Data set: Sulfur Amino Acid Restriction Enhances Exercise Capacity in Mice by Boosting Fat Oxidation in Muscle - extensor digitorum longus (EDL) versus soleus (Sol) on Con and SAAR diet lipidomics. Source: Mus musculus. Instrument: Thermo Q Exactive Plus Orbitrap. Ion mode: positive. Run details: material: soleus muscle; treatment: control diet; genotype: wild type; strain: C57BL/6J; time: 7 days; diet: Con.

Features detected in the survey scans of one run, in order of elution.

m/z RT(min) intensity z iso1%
629.313 6.77 1.5e6 - -
251.127 6.77 1.4e6 - -
666.368 6.77 1.4e6 - -
752.405 6.77 1.4e6 - -
756.400 6.77 1.3e6 - -
678.369 6.77 1.3e6 - -
694.363 6.77 1.3e6 - -
624.322 6.77 1.1e6 - -
329.174 6.77 1.1e6 - -
574.358 6.77 1.1e6 - -
516.352 6.77 9.5e5 - -
768.436 6.77 8.8e5 - -
481.240 6.77 8.5e5 - -
634.379 6.77 8.0e5 - -
616.462 6.77 7.8e5 - -
470.347 6.77 7.8e5 - -
701.334 6.77 7.7e5 - -
399.141 6.77 7.1e5 - -
382.294 6.77 6.9e5 - -
706.327 6.77 6.9e5 - -
560.379 6.77 6.8e5 - -
426.284 6.77 6.6e5 - -
842.473 6.77 6.5e5 - -
672.380 6.77 6.2e5 - -
454.315 6.77 5.3e5 - -
334.185 6.79 3.2e6 - -
442.315 6.79 2.0e6 - -
645.308 6.79 1.9e6 1 34
770.416 6.79 1.7e6 1 45
316.248 6.79 1.3e6 - -
768.400 6.79 1.3e6 - -
514.337 6.79 1.2e6 - -
353.231 6.79 1.1e6 - -
650.374 6.79 1.1e6 - -
430.315 6.79 1.0e6 - -
412.341 6.79 9.8e5 - -
468.331 6.79 8.9e5 - -
810.447 6.79 8.7e5 - -
349.200 6.79 8.5e5 - -
398.326 6.79 8.3e5 - -
588.373 6.79 7.6e5 - -
351.252 6.79 7.5e5 - -
750.426 6.79 7.2e5 - -
976.531 6.79 6.7e5 - -
331.153 6.79 6.7e5 - -
356.279 6.79 6.7e5 - -
616.405 6.79 5.2e5 - -
313.237 6.81 2.9e6 - -
456.295 6.81 1.4e6 - -
902.495 6.81 1.2e6 1 52
456.331 6.81 1.2e6 - -
632.400 6.81 8.7e5 - -
722.395 6.81 6.7e5 - -
542.368 6.81 6.5e5 - -
798.448 6.81 6.3e5 - -
632.363 6.81 5.4e5 - -
422.274 6.81 5.1e5 - -
380.216 6.84 3.1e6 - -
323.221 6.84 2.8e6 1 17
320.206 6.84 2.4e6 - -
812.463 6.84 1.1e6 - -
740.405 6.84 1.0e6 - -
255.122 6.84 1.0e6 - -
724.410 6.84 9.3e5 - -
886.500 6.84 8.7e5 - -
384.170 6.84 8.2e5 - -
333.166 6.84 7.7e5 - -
417.211 6.84 6.9e5 - -
665.393 6.84 5.7e5 - -
960.536 6.84 5.4e5 - -
704.421 6.84 5.1e5 - -
753.409 6.84 5.0e5 - -
267.195 6.86 1.5e6 - -
484.326 6.86 1.2e6 - -
281.210 6.86 1.2e6 - -
449.294 6.86 1.0e6 - -
736.410 6.86 9.8e5 - -
410.274 6.86 7.7e5 - -
636.394 6.86 7.6e5 - -
367.247 6.86 7.1e5 - -
824.463 6.86 4.7e5 - -
265.216 6.88 2.5e6 - -
682.363 6.88 1.5e6 - -
722.431 6.88 1.1e6 - -
706.436 6.88 7.1e5 - -
794.453 6.88 6.9e5 - -
407.203 6.88 5.7e5 - -
780.437 6.88 5.3e5 - -
780.473 6.88 4.5e5 - -
692.421 6.88 4.3e5 - -
680.384 6.90 2.1e6 - -
458.310 6.90 1.9e6 1 26
828.458 6.90 1.8e6 1 44
388.305 6.90 1.4e6 - -
738.426 6.90 1.2e6 - -
361.200 6.90 1.0e6 - -
558.363 6.90 9.7e5 - -
594.160 6.90 9.5e5 - -
289.179 6.90 8.1e5 - -
674.504 6.90 7.8e5 - -
755.424 6.90 7.6e5 - -
686.395 6.90 7.3e5 - -
720.416 6.90 7.0e5 - -
369.282 6.90 6.4e5 - -
680.421 6.90 5.9e5 - -
381.263 6.90 5.8e5 - -
764.442 6.90 4.7e5 - -
854.474 6.90 4.7e5 - -
782.453 6.90 4.6e5 - -
630.384 6.90 4.2e5 - -
272.128 6.93 1.7e6 - -
311.200 6.93 1.3e6 - -
884.484 6.93 7.6e5 - -
868.489 6.93 5.6e5 - -
634.416 6.93 4.7e5 - -
602.389 6.93 4.4e5 - -
882.469 6.93 3.9e5 - -
335.221 6.95 1.8e6 - -
648.394 6.95 1.6e6 1 34
303.195 6.95 9.6e5 - -
269.174 6.95 8.9e5 - -
546.363 6.95 8.4e5 - -
944.506 6.95 5.4e5 - -
646.415 6.95 4.2e5 - -
940.510 6.95 3.6e5 - -
343.295 6.97 2.9e6 1 19
486.342 6.97 9.5e5 - -
283.226 6.97 9.5e5 - -
574.394 6.97 4.9e5 - -
279.159 6.97 4.5e5 - -
484.269 7.00 3.0e6 1 36
378.248 7.00 5.4e5 - -
620.400 7.00 5.0e5 - -
478.280 7.00 4.2e5 - -
614.389 7.00 3.8e5 - -
604.405 7.00 3.6e5 - -
404.263 7.02 3.5e6 1 16
754.421 7.02 1.8e6 - -
474.342 7.02 7.2e5 - -
409.258 7.02 7.0e5 - -
355.247 7.02 5.9e5 - -
255.159 7.02 4.7e5 - -
409.294 7.02 4.6e5 - -
452.337 7.02 4.1e5 - -
347.185 7.02 3.9e5 - -
382.331 7.02 3.8e5 - -
518.368 7.02 3.8e5 - -
283.190 7.02 3.7e5 - -
684.416 7.02 3.4e5 - -
608.327 7.04 1.6e6 1 27
383.278 7.04 1.3e6 - -
458.180 7.04 9.3e5 - -
732.546 7.04 8.2e5 - -
500.358 7.04 7.7e5 - -
456.368 7.04 7.5e5 - -
870.469 7.04 6.6e5 - -
530.368 7.04 6.3e5 - -
528.353 7.04 6.0e5 - -
454.352 7.04 5.2e5 - -
778.458 7.04 4.9e5 - -
482.383 7.04 4.6e5 - -
482.347 7.04 4.1e5 - -
558.400 7.04 3.9e5 - -
369.263 7.07 6.6e5 - -
430.258 7.07 5.9e5 - -
556.384 7.07 4.8e5 - -
570.348 7.07 4.7e5 - -
346.258 7.07 4.1e5 - -
419.283 7.07 4.0e5 - -
480.316 7.07 3.7e5 - -
320.206 7.09 2.5e6 - -
259.133 7.09 5.4e5 - -
271.205 7.11 2.3e6 - -
394.294 7.11 2.1e6 1 22
375.206 7.11 1.9e6 - -
389.185 7.11 1.7e6 1 23
271.169 7.11 1.5e6 - -
281.174 7.11 1.4e6 - -
253.195 7.11 1.0e6 - -
304.284 7.11 4.5e5 - -
376.284 7.14 2.9e6 1 21
292.234 7.14 6.5e5 - -
309.148 7.14 5.2e5 - -
267.122 7.14 4.3e5 - -
449.250 7.14 4.2e5 - -
575.333 7.16 3.2e6 1 48
315.135 7.16 1.4e6 - -
342.299 7.16 8.0e5 - -
429.180 7.16 3.6e5 - -
322.237 7.18 1.5e6 - -
261.221 7.18 1.1e6 - -
298.346 7.18 1.0e6 - -
396.346 7.18 9.7e5 - -
790.587 7.18 9.2e5 1 56
477.335 7.18 8.6e5 - -
570.378 7.18 7.7e5 1 40
428.242 7.18 4.1e5 - -
343.190 7.21 1.3e6 - -
370.331 7.21 8.8e5 - -
496.311 7.21 6.6e5 - -
